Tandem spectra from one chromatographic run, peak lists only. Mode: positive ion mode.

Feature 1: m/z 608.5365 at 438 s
(135.1175 35)
(233.2238 116)
(261.2189 54)
(279.2321 216)
(294.2380 34)
(296.2567 999)

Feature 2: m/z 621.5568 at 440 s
(81.0750 56)
(133.0909 71)
(135.1146 60)
(161.0622 52)
(233.2234 115)
(238.0748 42)
(261.2152 50)
(279.1620 57)
(279.2282 338)
(296.2585 999)
(307.2720 54)
(308.2900 169)
(308.3031 48)
(309.1770 48)
(323.2425 37)
(324.2858 62)
(325.2696 37)
(604.5121 101)

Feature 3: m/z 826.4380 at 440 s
(131.0519 64)
(163.0745 127)
(291.1036 88)
(292.1081 31)
(323.1301 999)
(341.1530 45)
(425.1959 810)
(826.4344 63)

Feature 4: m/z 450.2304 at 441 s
(91.0555 64)
(105.0639 51)
(107.0507 300)
(121.0638 147)
(133.0646 650)
(145.0645 80)
(147.0806 595)
(163.0761 160)
(165.0925 107)
(181.0846 291)
(217.0854 999)
(217.1192 172)
(223.1317 100)
(289.1352 281)
(349.1711 125)
(391.2073 99)
(433.2429 104)
(433.2781 104)

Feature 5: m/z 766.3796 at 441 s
(147.0471 83)
(161.0574 312)
(177.0573 78)
(179.0700 679)
(199.0764 247)
(221.0804 116)
(231.0833 99)
(259.0772 120)
(263.0960 148)
(263.1281 274)
(291.1009 672)
(301.1398 130)
(323.1284 999)
(351.1266 299)
(383.1510 520)
(393.1662 302)
(425.1944 713)
(469.2661 99)

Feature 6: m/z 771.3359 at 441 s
(161.0586 49)
(177.0544 17)
(179.0683 23)
(185.0557 70)
(185.0685 17)
(244.0706 290)
(286.1155 454)
(291.1064 40)
(323.1306 73)
(351.1083 32)
(393.1638 42)
(549.2315 30)
(771.3368 999)

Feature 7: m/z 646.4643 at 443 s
(109.0990 51)
(109.1034 127)
(163.0735 93)
(207.0244 139)
(207.0352 209)
(214.1778 107)
(245.2260 114)
(263.2390 354)
(265.0246 118)
(280.2645 730)
(281.2502 407)
(298.2750 999)
(320.2503 347)
(321.2561 260)
(348.2652 136)
(348.2876 272)
(349.2267 181)
(349.2821 227)

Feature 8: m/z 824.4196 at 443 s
(147.0457 453)
(161.0605 294)
(179.0727 999)
(280.2607 306)
(295.1029 346)
(319.1544 326)
(320.2549 381)
(323.1273 979)
(339.1237 411)
(425.1943 541)
(441.1950 426)
(483.1738 978)
(501.1775 318)
(585.2372 951)
(585.2640 906)
(603.2610 373)
(687.3225 425)
(824.4158 728)

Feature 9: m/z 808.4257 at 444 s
(291.1007 105)
(323.1273 999)
(425.1946 817)

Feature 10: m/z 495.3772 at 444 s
(81.0721 242)
(97.0994 199)
(109.0968 422)
(124.9973 150)
(142.1222 241)
(149.1356 246)
(153.0943 250)
(170.1142 614)
(171.1053 176)
(181.0879 272)
(184.0714 999)
(184.0872 183)
(185.0750 364)
(185.0839 412)
(216.1216 989)
(263.2283 546)
(280.2685 788)
(435.3180 421)

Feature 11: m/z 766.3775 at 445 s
(161.0589 325)
(163.0741 99)
(175.0797 98)
(179.0708 726)
(199.0746 174)
(221.0801 115)
(259.0775 91)
(263.1026 103)
(263.1284 388)
(291.1032 562)
(301.1439 220)
(323.1273 999)
(383.1531 283)
(393.1688 559)
(425.1973 500)
(469.2921 84)
(485.2169 155)
(766.3776 264)

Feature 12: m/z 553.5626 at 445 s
(147.0780 97)
(163.0771 102)
(256.3009 999)
(308.2898 70)

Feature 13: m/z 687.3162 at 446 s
(137.0627 139)
(147.0806 335)
(163.0766 454)
(199.0728 502)
(280.2583 331)
(298.2644 205)
(359.1280 150)
(373.1693 76)
(373.1924 305)
(390.2151 546)
(451.1462 504)
(469.1575 86)
(483.1765 999)
(483.2134 174)
(585.2518 574)
(651.4662 101)

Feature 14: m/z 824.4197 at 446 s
(131.0520 283)
(147.0438 222)
(161.0587 301)
(163.0762 271)
(179.0706 483)
(199.0750 487)
(291.1015 321)
(322.1224 205)
(323.1271 320)
(337.1084 218)
(451.1562 336)
(483.1849 999)
(553.2283 536)
(585.2513 986)
(687.2973 311)
(687.3240 363)
(705.3046 382)
(705.3309 435)

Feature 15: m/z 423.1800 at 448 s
(85.1015 45)
(91.0511 58)
(105.0716 74)
(133.0681 56)
(246.0625 264)
(247.0815 86)
(248.0775 57)
(259.0685 58)
(261.0877 195)
(262.1044 39)
(278.0894 40)
(289.0789 62)
(290.0860 62)
(292.0741 62)
(307.0992 159)
(382.2014 95)
(391.1561 999)
(391.1777 132)

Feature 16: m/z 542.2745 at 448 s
(261.0933 74)
(289.0824 186)
(307.0994 62)
(321.1086 76)
(371.2291 41)
(391.1565 718)
(423.1808 999)

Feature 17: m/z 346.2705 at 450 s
(55.0532 319)
(98.9862 570)
(107.0836 148)
(240.2294 999)

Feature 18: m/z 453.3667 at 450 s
(81.0544 131)
(81.0734 52)
(93.0718 196)
(95.0849 85)
(111.0777 123)
(128.1051 280)
(139.0712 51)
(156.1057 669)
(174.1131 384)
(218.0840 86)
(280.2741 438)
(311.2610 77)
(312.2614 999)

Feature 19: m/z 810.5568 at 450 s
(89.0599 71)
(133.0837 18)
(265.1683 52)
(291.2353 108)
(320.2509 78)
(321.1270 28)
(323.1259 43)
(425.1871 49)
(425.2060 33)
(426.1939 65)
(513.3401 108)
(793.5162 245)
(810.5628 999)

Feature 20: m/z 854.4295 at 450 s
(291.1007 51)
(319.0959 235)
(321.1123 32)
(323.1305 98)
(351.1234 999)
(421.1630 150)
(425.1999 41)
(453.1926 524)
(513.1998 73)
(717.3330 99)
(735.3134 32)
(735.3481 102)

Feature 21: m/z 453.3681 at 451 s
(80.0497 478)
(127.1113 64)
(133.1001 33)
(135.1218 99)
(156.1026 546)
(156.1142 71)
(163.1449 144)
(174.1116 75)
(217.0903 83)
(218.0875 230)
(219.1722 84)
(263.2314 183)
(280.2575 497)
(311.2532 50)
(312.2627 999)
(407.3246 57)

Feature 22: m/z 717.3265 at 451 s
(179.0729 75)
(227.1923 38)
(291.1099 32)
(298.2698 86)
(301.0848 43)
(309.1068 99)
(319.1009 841)
(321.1133 234)
(323.1196 45)
(323.1336 112)
(324.1436 90)
(340.1224 46)
(351.1227 999)
(352.1275 129)
(386.2033 73)
(425.1887 51)

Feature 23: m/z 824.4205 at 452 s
(161.0578 97)
(199.0736 220)
(297.1073 118)
(321.1131 999)
(322.1140 117)
(323.1221 172)
(359.1240 173)
(393.1696 136)
(423.1823 579)
(425.1945 110)
(451.1509 349)
(461.2074 180)
(483.1778 652)
(585.2393 340)
(603.2560 357)
(705.3057 273)
(705.3312 708)
(824.4214 143)

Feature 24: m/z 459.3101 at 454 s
(113.0249 274)
(133.1004 44)
(153.0491 48)
(167.0708 838)
(223.1249 32)
(223.1330 61)
(343.2315 60)
(423.2929 115)
(441.2995 999)
(459.3052 724)

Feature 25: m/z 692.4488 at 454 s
(320.2325 90)
(320.2589 330)
(323.1255 91)
(324.2831 60)
(367.1286 48)
(377.2686 130)
(395.1761 999)
(395.2755 267)
(676.4102 262)
(676.4529 262)
(692.4481 442)

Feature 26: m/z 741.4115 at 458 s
(135.9975 95)
(161.9792 160)
(382.1960 999)
(416.3714 331)
(663.4308 46)
(705.4381 96)
(723.4593 48)
(724.5272 145)
(741.4186 147)

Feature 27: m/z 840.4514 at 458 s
(291.1028 107)
(323.1270 999)
(425.1882 577)
(425.2065 88)
(542.3114 169)
(542.3983 31)
(543.4186 31)

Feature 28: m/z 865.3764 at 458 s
(137.0623 48)
(161.0578 630)
(291.0846 212)
(291.1147 529)
(307.0926 579)
(323.1216 999)
(335.1180 151)
(425.1936 170)
(481.1606 771)

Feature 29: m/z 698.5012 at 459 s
(147.0771 57)
(175.1497 62)
(229.1470 71)
(246.2283 49)
(291.2697 147)
(308.2931 999)
(372.3598 60)
(680.5034 123)

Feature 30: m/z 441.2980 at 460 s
(45.0369 46)
(109.1005 47)
(113.0230 447)
(128.0657 51)
(147.1184 55)
(149.0224 37)
(167.0688 999)
(195.1110 105)
(319.1981 54)
(382.2924 177)
(423.2851 140)
(423.3033 62)
(423.3216 31)
(423.3419 93)
(441.2995 252)

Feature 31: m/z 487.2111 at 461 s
(81.0706 35)
(109.1058 134)
(143.0863 61)
(387.0863 302)
(403.1141 999)
(403.1337 385)
(445.1495 513)
(445.1689 780)
(469.3289 166)
(487.2042 762)

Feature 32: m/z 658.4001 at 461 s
(227.1948 222)
(293.1930 101)
(335.1266 180)
(335.1925 108)
(345.1711 73)
(346.2722 999)
(362.2343 150)
(369.2690 772)
(387.2784 309)
(605.4431 145)
(640.5743 50)
(658.4020 856)

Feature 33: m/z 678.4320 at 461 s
(57.0721 62)
(89.0579 77)
(89.0614 167)
(133.0881 205)
(235.1312 168)
(291.2295 303)
(307.2666 144)
(319.1647 49)
(319.2013 244)
(319.2234 999)
(319.2423 147)
(324.2809 369)
(324.2979 148)
(348.2732 51)
(355.3452 206)
(381.2921 160)
(661.4536 387)
(678.4388 638)

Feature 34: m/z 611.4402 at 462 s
(73.0455 89)
(95.0851 101)
(121.1033 171)
(122.1072 229)
(128.1037 117)
(151.1121 191)
(217.1952 459)
(235.2090 557)
(252.2326 741)
(266.9909 170)
(280.2662 999)
(282.0500 261)
(298.2547 90)
(298.2827 358)
(356.0760 441)
(360.2143 98)
(401.9760 208)
(593.4658 505)

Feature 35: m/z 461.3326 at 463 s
(102.1295 209)
(135.0789 120)
(211.1164 50)
(213.0984 101)
(213.1128 201)
(219.0999 51)
(248.1998 163)
(255.1425 220)
(297.1972 535)
(298.1995 476)
(339.2540 190)
(340.2277 191)
(340.2503 191)
(382.2011 135)
(382.2969 939)
(425.3705 213)
(443.3065 145)
(461.3277 999)

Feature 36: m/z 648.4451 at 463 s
(201.1140 113)
(289.1750 270)
(289.2133 45)
(290.2567 45)
(307.1834 93)
(307.2635 696)
(308.2686 279)
(324.2900 999)
(325.2782 143)
(325.2961 690)
(602.2653 130)
(631.3541 332)

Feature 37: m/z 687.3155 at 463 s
(137.0578 188)
(161.0586 120)
(199.0703 69)
(289.0880 191)
(321.1119 211)
(322.1217 293)
(346.2682 90)
(359.1217 78)
(373.1968 119)
(390.2188 81)
(391.1526 71)
(419.1202 204)
(423.1615 74)
(436.1381 102)
(451.1573 999)
(453.1265 82)
(483.1822 907)
(585.2528 284)

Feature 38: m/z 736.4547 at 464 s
(164.0885 35)
(219.2107 143)
(262.1110 104)
(342.1960 127)
(342.2161 128)
(360.2181 999)
(377.2382 197)
(377.2549 45)
(377.2714 36)
(390.2339 73)
(413.3309 37)

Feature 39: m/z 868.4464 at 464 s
(80.0548 42)
(161.0639 72)
(319.1008 292)
(321.1185 74)
(323.1199 45)
(351.1245 999)
(421.1535 58)
(421.1726 117)
(425.1707 91)
(451.1534 141)
(453.1908 388)
(453.2108 127)
(483.1812 111)
(571.3347 189)
(749.3075 52)
(749.3558 104)
(806.4872 54)
(868.4461 177)

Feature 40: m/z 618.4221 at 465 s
(73.0295 229)
(87.0423 36)
(121.0636 42)
(129.0574 65)
(133.0861 44)
(291.2262 164)
(317.2510 68)
(421.3441 158)
(439.3425 161)
(479.3542 610)
(479.3787 126)
(497.3471 429)
(497.3683 300)
(572.3218 69)
(573.3873 46)
(577.3309 139)
(583.4131 93)
(618.4174 999)

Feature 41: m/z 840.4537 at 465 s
(291.1018 110)
(323.1282 999)
(425.1933 757)

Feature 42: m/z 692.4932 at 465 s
(69.0351 47)
(89.0614 133)
(133.0850 49)
(380.3892 274)
(395.1839 559)
(395.2091 671)
(441.3238 177)
(639.4147 356)
(675.4200 292)
(675.4916 219)
(692.4963 999)

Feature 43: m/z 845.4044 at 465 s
(189.0569 56)
(275.0171 54)
(289.1846 41)
(308.2874 43)
(323.1169 29)
(323.1360 138)
(345.1067 120)
(377.1326 142)
(479.1654 53)
(479.1923 151)
(479.2157 266)
(567.2500 116)
(581.2662 837)
(845.4034 999)

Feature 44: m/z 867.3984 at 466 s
(137.0572 133)
(161.0702 289)
(179.0676 305)
(187.0782 156)
(189.0879 105)
(291.0949 130)
(291.1064 357)
(292.1053 195)
(293.1443 325)
(323.1270 546)
(483.1714 250)
(501.1729 383)
(501.1977 255)
(508.3615 343)
(571.3247 999)
(571.3479 136)
(813.5454 108)
(867.3909 448)

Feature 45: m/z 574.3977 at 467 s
(73.0309 217)
(119.0868 468)
(151.1604 431)
(175.1474 211)
(291.2250 271)
(317.2466 227)
(403.2369 576)
(421.3400 262)
(423.3614 590)
(439.3643 999)
(440.3658 401)
(441.3642 736)
(457.3464 273)
(459.3680 785)
(529.3668 220)
(529.3875 220)
(557.3011 602)
(557.3128 376)

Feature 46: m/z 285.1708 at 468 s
(67.0588 61)
(75.0292 89)
(83.0898 43)
(104.9837 58)
(118.9969 286)
(121.0147 999)
(121.1005 41)
(193.0635 79)
(203.0905 278)
(253.0931 60)
(267.1945 46)
(285.1671 63)

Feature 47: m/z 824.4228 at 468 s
(147.0434 130)
(161.0581 62)
(175.0403 158)
(177.0554 55)
(193.0504 108)
(271.0839 101)
(289.0836 66)
(303.1034 188)
(307.0896 116)
(321.1113 999)
(339.1209 135)
(392.1653 77)
(423.1811 295)
(425.1587 71)
(494.2159 109)
(525.2474 638)
(705.3528 65)
(824.4238 84)

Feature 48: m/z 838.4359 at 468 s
(193.0900 107)
(199.0777 121)
(271.0689 113)
(289.0795 145)
(321.1113 853)
(322.1408 92)
(359.1219 162)
(423.1788 999)
(452.1477 109)
(483.1725 617)
(553.2083 80)
(578.5099 164)
(585.2473 496)
(617.2758 319)
(719.3148 183)
(719.3411 206)
(719.3735 138)
(753.3741 188)

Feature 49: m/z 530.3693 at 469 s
(71.0875 67)
(73.0329 45)
(105.0690 54)
(107.0837 54)
(121.1011 87)
(133.0860 45)
(149.0238 96)
(159.1084 232)
(205.0798 75)
(247.2055 124)
(279.1507 44)
(291.2254 314)
(359.1953 249)
(530.3760 999)

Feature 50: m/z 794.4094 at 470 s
(109.0994 101)
(133.0654 37)
(161.0591 326)
(179.0713 346)
(291.0998 331)
(291.1160 55)
(301.1393 56)
(323.1349 898)
(324.2904 233)
(393.1747 705)
(407.1870 65)
(425.2008 999)
(667.4954 167)

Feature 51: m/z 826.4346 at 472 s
(161.0630 219)
(173.1314 80)
(177.0550 834)
(291.1042 104)
(323.1234 164)
(341.1464 318)
(425.1974 999)
(425.2202 42)
(426.1892 42)
(427.1826 84)
(527.2624 420)

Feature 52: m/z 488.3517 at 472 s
(80.0499 94)
(109.0995 41)
(121.1068 58)
(169.1090 51)
(187.1407 36)
(266.1716 86)
(299.2531 534)
(399.3543 53)
(409.3083 999)
(435.3231 83)

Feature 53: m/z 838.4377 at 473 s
(179.0624 35)
(191.0645 82)
(191.0797 73)
(209.0807 324)
(293.1385 999)
(321.1139 279)
(353.1314 37)
(358.3539 63)
(381.3782 103)
(423.1808 507)
(455.2106 141)
(483.1797 124)
(525.2411 106)
(525.2598 99)
(585.2343 263)
(719.3282 53)
(838.4398 115)

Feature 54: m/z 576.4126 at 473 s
(67.0572 32)
(83.0893 35)
(98.9823 26)
(105.0707 26)
(119.0811 56)
(146.1201 47)
(173.0895 68)
(299.2592 399)
(532.4086 118)
(532.4310 148)
(541.4120 209)
(576.4190 999)

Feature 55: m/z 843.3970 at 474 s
(155.0707 13)
(161.0601 14)
(193.0851 22)
(215.0643 86)
(286.1162 198)
(316.1016 19)
(316.1301 218)
(321.1148 67)
(423.1829 120)
(424.2925 33)
(451.1524 45)
(741.3334 174)
(808.5662 91)
(826.4197 61)
(843.3908 999)

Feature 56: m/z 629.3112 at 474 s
(131.0499 212)
(133.0657 352)
(137.0609 153)
(149.0591 120)
(161.0593 785)
(163.0761 265)
(175.0726 115)
(185.0981 148)
(189.0914 150)
(191.1050 392)
(216.1158 192)
(217.1247 450)
(229.1185 198)
(291.0951 576)
(323.1275 838)
(333.2511 159)
(365.1714 999)
(383.1827 213)

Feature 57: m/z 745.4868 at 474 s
(86.0965 58)
(154.1583 39)
(301.2372 55)
(358.3741 59)
(484.2809 92)
(570.3580 125)
(587.4035 51)
(615.3790 156)
(615.4099 182)
(683.4224 137)
(700.4411 497)
(728.4487 999)
(728.4828 576)
(745.4775 86)

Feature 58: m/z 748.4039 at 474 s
(131.0479 62)
(133.0651 167)
(137.0550 191)
(159.0810 68)
(161.0618 457)
(163.0719 139)
(175.0741 120)
(191.1060 75)
(199.0720 102)
(217.1217 227)
(291.0930 93)
(291.1002 62)
(291.1084 355)
(323.1296 439)
(365.1782 999)
(425.1993 149)
(629.3210 408)
(677.4832 94)

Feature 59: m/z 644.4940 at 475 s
(71.0871 27)
(85.1034 27)
(89.0605 121)
(97.1004 13)
(121.0990 19)
(127.1523 14)
(133.0860 95)
(163.0801 33)
(177.1113 55)
(213.2156 14)
(213.2321 18)
(221.1427 18)
(257.2499 66)
(297.2394 13)
(301.2754 38)
(346.2696 50)
(627.4749 280)
(644.4866 999)

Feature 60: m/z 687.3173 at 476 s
(161.0621 151)
(199.0728 72)
(245.0656 120)
(257.0475 109)
(277.0782 85)
(287.0802 58)
(291.1089 175)
(305.0790 179)
(307.0995 149)
(309.1107 90)
(320.1072 61)
(321.1141 320)
(321.1378 92)
(322.1189 762)
(337.1130 999)
(483.1899 712)
(585.2423 268)
(585.2717 248)

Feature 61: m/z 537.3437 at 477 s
(195.1348 30)
(212.1672 16)
(258.1690 13)
(258.1845 26)
(281.0374 27)
(281.0483 31)
(281.0622 54)
(282.0537 153)
(326.9730 10)
(416.0357 98)
(502.3866 96)
(502.4072 24)
(504.1055 108)
(520.1380 24)
(537.3433 999)

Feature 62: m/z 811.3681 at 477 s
(161.0574 148)
(179.0705 521)
(180.0712 201)
(264.1289 127)
(291.1017 455)
(292.1053 178)
(293.1015 201)
(301.1479 158)
(323.1337 363)
(325.1326 188)
(344.1031 206)
(393.1707 940)
(426.1961 108)
(427.2019 108)
(446.1749 317)
(709.2948 382)
(794.5386 257)
(811.3678 999)

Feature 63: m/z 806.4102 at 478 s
(161.0631 56)
(279.1018 57)
(289.0829 373)
(306.1253 60)
(321.1110 463)
(322.1147 101)
(337.1106 59)
(391.1470 116)
(423.1786 276)
(451.1565 177)
(455.1751 79)
(468.1700 53)
(483.1792 999)
(525.2410 203)
(544.2100 80)
(585.2219 59)
(585.2507 525)
(687.3230 141)

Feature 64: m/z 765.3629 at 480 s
(161.0579 302)
(181.0904 160)
(257.0974 191)
(291.0967 102)
(501.2205 999)

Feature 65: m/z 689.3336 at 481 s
(161.0573 153)
(177.0541 358)
(179.0694 252)
(199.0765 152)
(231.0802 256)
(259.0714 152)
(260.0932 152)
(291.0980 892)
(305.1222 235)
(323.1245 999)
(323.1447 181)
(361.1474 192)
(425.1904 388)
(463.2056 247)
(485.1921 416)
(545.2213 299)
(587.2532 554)
(587.2808 180)

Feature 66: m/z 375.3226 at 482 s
(46.0670 974)
(67.0590 522)
(69.0708 265)
(80.0534 285)
(95.0848 311)
(109.1010 999)

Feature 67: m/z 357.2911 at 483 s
(73.0489 50)
(80.0511 999)
(83.0867 159)
(108.0839 91)

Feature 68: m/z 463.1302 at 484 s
(73.0493 74)
(149.0468 85)
(207.0323 589)
(223.0646 444)
(248.9911 40)
(265.0224 107)
(266.9988 205)
(281.0504 999)
(297.0802 95)
(355.0715 112)
(371.1001 118)

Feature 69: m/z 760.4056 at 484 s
(161.0622 371)
(179.0700 512)
(199.0764 271)
(263.1341 491)
(291.0995 825)
(301.1441 280)
(323.1151 145)
(323.1322 600)
(383.2829 317)
(393.1701 782)
(425.1892 999)
(425.2169 125)
(449.3940 172)
(665.5974 836)
(701.6183 295)
(707.4738 377)
(725.4885 218)
(742.8766 166)

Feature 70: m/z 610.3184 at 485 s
(80.0514 509)
(119.0852 999)
(133.0648 76)
(133.0723 96)
(221.0861 212)
(267.0021 156)
(281.0504 110)
(307.1178 209)
(333.2272 87)
(355.0624 436)
(355.0833 191)
(397.2010 202)
(400.9880 191)
(411.1791 145)
(531.2556 261)
(531.2729 314)
(531.3148 82)
(575.3776 86)

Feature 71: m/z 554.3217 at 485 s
(80.0512 62)
(219.2131 103)
(254.2498 99)
(256.2661 74)
(277.2328 193)
(300.2346 389)
(301.1365 268)
(301.1492 80)
(301.2354 589)
(329.0994 196)
(330.1108 56)
(420.3286 174)
(536.3145 999)
(536.3337 161)

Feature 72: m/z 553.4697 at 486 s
(163.0743 39)
(254.2479 135)
(255.2512 90)
(263.2334 31)
(276.2279 98)
(300.2278 458)
(326.1397 30)
(329.1052 129)
(419.3321 33)
(437.3327 64)
(455.3447 43)
(535.3094 999)
(536.3133 60)

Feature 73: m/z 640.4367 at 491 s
(85.0678 32)
(95.0862 36)
(125.0623 39)
(135.1193 24)
(171.1281 18)
(181.1206 87)
(199.1331 473)
(254.2414 47)
(263.1809 51)
(316.2888 25)
(369.3232 27)
(379.2387 27)
(379.2545 20)
(397.2564 167)
(570.2201 25)
(587.4415 25)
(595.3705 34)
(640.4347 999)

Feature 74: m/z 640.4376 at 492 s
(181.1229 115)
(199.1347 422)
(221.1141 127)
(379.2443 45)
(397.2186 46)
(397.2545 257)
(419.2276 35)
(419.2482 200)
(577.3871 55)
(595.4028 84)
(617.3633 824)
(640.4293 999)

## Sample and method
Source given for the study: unidentified soil organisms
Mass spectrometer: TripleTOF 5600
Method: positive mode, TripleTOF 5600
Material: soil
Title: Nitrogen deposition soil samples
Repository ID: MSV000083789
